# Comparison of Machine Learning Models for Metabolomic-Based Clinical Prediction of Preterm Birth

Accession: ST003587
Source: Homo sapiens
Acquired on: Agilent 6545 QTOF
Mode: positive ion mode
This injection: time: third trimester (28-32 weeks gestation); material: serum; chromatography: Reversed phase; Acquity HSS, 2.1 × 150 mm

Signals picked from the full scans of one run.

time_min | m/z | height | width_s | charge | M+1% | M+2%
9.85 | 453.280 | 7.7e2 | 6 | - | - | -
9.85 | 315.230 | 6.6e2 | 3 | - | - | -
9.86 | 311.196 | 1.4e3 | 4 | 1 | 22 | -
9.86 | 392.772 | 8.9e2 | 11 | - | - | -
9.87 | 379.207 | 1.8e3 | 3 | 1 | 20 | -
9.87 | 523.847 | 7.4e2 | 13 | - | - | -
9.87 | 263.197 | 6.1e2 | 6 | - | - | -
9.87 | 125.985 | 1.8e3 | 20 | - | - | -
9.87 | 456.611 | 1.0e3 | 10 | - | - | -
9.88 | 673.422 | 1.7e3 | 13 | - | - | -
9.88 | 508.337 | 6.6e2 | 6 | - | - | -
9.88 | 532.861 | 6.2e2 | 10 | - | - | -
9.89 | 271.187 | 1.2e3 | 4 | - | - | -
9.89 | 297.146 | 8.7e2 | 5 | - | - | -
9.89 | 670.944 | 8.6e2 | 12 | - | - | -
9.90 | 381.223 | 2.0e3 | 6 | 1 | 19 | -
9.90 | 515.312 | 8.8e2 | 3 | 2 | 47 | -
9.90 | 397.233 | 6.2e2 | 5 | - | - | -
9.92 | 673.923 | 1.2e3 | 12 | 2 | 47 | -
9.92 | 91.007 | 8.1e2 | 21 | - | - | -
9.92 | 434.224 | 7.0e2 | 3 | - | - | -
9.92 | 509.845 | 3.6e3 | 11 | - | - | -
9.93 | 490.337 | 1.4e3 | 2 | - | - | -
9.93 | 501.332 | 1.3e3 | 11 | - | - | -
9.93 | 456.945 | 8.5e2 | 10 | - | - | -
9.93 | 333.166 | 6.1e2 | 6 | - | - | -
9.93 | 651.409 | 2.8e3 | 13 | - | - | -
9.94 | 365.191 | 6.2e2 | 4 | - | - | -
9.94 | 648.931 | 1.2e3 | 12 | 2 | 71 | -
9.94 | 84.960 | 9.4e2 | 19 | - | - | -
9.94 | 725.490 | 7.2e2 | 10 | - | - | -
9.94 | 367.244 | 6.2e2 | 4 | - | - | -
9.95 | 510.347 | 1.9e3 | 12 | 2 | 33 | -
9.95 | 373.236 | 1.8e3 | 12 | 2 | 33 | -
9.95 | 513.326 | 1.8e3 | 14 | - | - | -
9.95 | 718.529 | 1.3e3 | 10 | - | - | -
9.95 | 501.834 | 7.4e2 | 12 | 2 | 38 | -
9.95 | 549.335 | 6.9e2 | 13 | 3 | 73 | -
9.95 | 315.193 | 1.2e3 | 4 | - | - | -
9.95 | 652.412 | 7.1e2 | 12 | - | - | -
9.96 | 724.488 | 3.4e3 | 10 | - | - | -
9.96 | 546.353 | 2.6e3 | 4 | - | - | -
9.96 | 568.334 | 9.8e2 | 5 | 1 | 32 | -
9.96 | 421.745 | 7.3e2 | 3 | 2 | 47 | -
9.97 | 651.911 | 1.9e3 | 13 | - | - | -
9.97 | 310.156 | 1.6e3 | 3 | 1 | 20 | 30
9.97 | 157.083 | 8.0e2 | 18 | - | - | -
9.97 | 317.207 | 6.9e2 | 11 | - | - | -
9.98 | 185.588 | 1.6e3 | 4 | 2 | 29 | -
9.98 | 299.161 | 1.4e3 | 4 | - | - | -
9.98 | 161.096 | 1.2e3 | 4 | - | - | -
9.98 | 215.107 | 9.4e2 | 4 | 2 | 31 | -
9.98 | 206.101 | 9.3e2 | 4 | - | - | -
9.98 | 393.157 | 8.5e2 | 4 | - | - | -
9.98 | 194.593 | 8.4e2 | 4 | - | - | -
9.98 | 534.660 | 7.7e2 | 10 | - | - | -
9.98 | 547.356 | 7.7e2 | 5 | - | - | -
9.99 | 370.257 | 3.7e3 | 4 | 1 | 20 | -
9.99 | 479.319 | 1.4e3 | 12 | - | - | -
9.99 | 332.221 | 8.1e2 | 4 | - | - | -
9.99 | 441.936 | 7.4e2 | 12 | - | - | -
9.99 | 449.148 | 6.0e2 | 4 | - | - | -
9.99 | 209.117 | 6.5e2 | 4 | - | - | -
9.99 | 269.137 | 6.4e2 | 3 | - | - | -
10.00 | 629.396 | 4.4e3 | 11 | 1 | 25 | -
10.00 | 570.353 | 1.4e3 | 5 | 1 | 37 | -
10.00 | 101.950 | 9.8e2 | 19 | - | - | -
10.00 | 534.995 | 6.3e2 | 12 | - | - | -
10.01 | 491.313 | 1.7e3 | 11 | - | - | -
10.01 | 519.985 | 9.1e2 | 10 | - | - | -
10.01 | 626.918 | 1.6e3 | 11 | 2 | 65 | -
10.02 | 629.898 | 2.5e3 | 11 | 2 | 43 | -
10.02 | 142.976 | 8.2e2 | 18 | - | - | -
10.03 | 487.832 | 3.7e3 | 10 | 2 | 54 | -
10.03 | 479.821 | 8.3e2 | 10 | - | - | -
10.03 | 331.187 | 3.3e3 | 7 | 1 | 20 | -
10.03 | 246.623 | 2.5e3 | 4 | 2 | 25 | -
10.03 | 498.254 | 6.5e2 | 4 | - | - | -
10.04 | 495.291 | 2.4e3 | 3 | 1 | 26 | -
10.04 | 517.335 | 6.2e2 | 5 | - | - | -
10.04 | 313.234 | 6.0e2 | 8 | - | - | -
10.04 | 681.464 | 6.0e2 | 10 | - | - | -
10.05 | 457.305 | 1.2e3 | 14 | - | - | -
10.05 | 269.208 | 1.2e3 | 10 | - | - | -
10.06 | 466.822 | 6.9e2 | 10 | - | - | -
10.06 | 235.167 | 6.0e2 | 4 | - | - | -
10.06 | 604.905 | 2.0e3 | 13 | 2 | 72 | -
10.06 | 505.309 | 1.1e3 | 7 | 3 | 70 | -
10.06 | 429.141 | 7.9e2 | 3 | - | - | -
10.06 | 331.222 | 6.3e2 | 6 | - | - | -
10.07 | 465.819 | 3.4e3 | 13 | 2 | 46 | -
10.07 | 329.208 | 3.1e3 | 3 | 1 | 17 | -
10.07 | 327.192 | 1.3e3 | 4 | - | - | -
10.07 | 504.308 | 6.1e2 | 3 | - | - | -
10.08 | 279.194 | 7.6e2 | 4 | - | - | -
10.08 | 140.068 | 1.8e3 | 2 | - | - | -
10.08 | 674.502 | 1.3e3 | 11 | 1 | 35 | -
10.09 | 603.297 | 2.5e3 | 7 | - | - | -
10.10 | 276.633 | 1.3e3 | 7 | - | - | -
10.10 | 596.390 | 7.8e2 | 13 | - | - | -
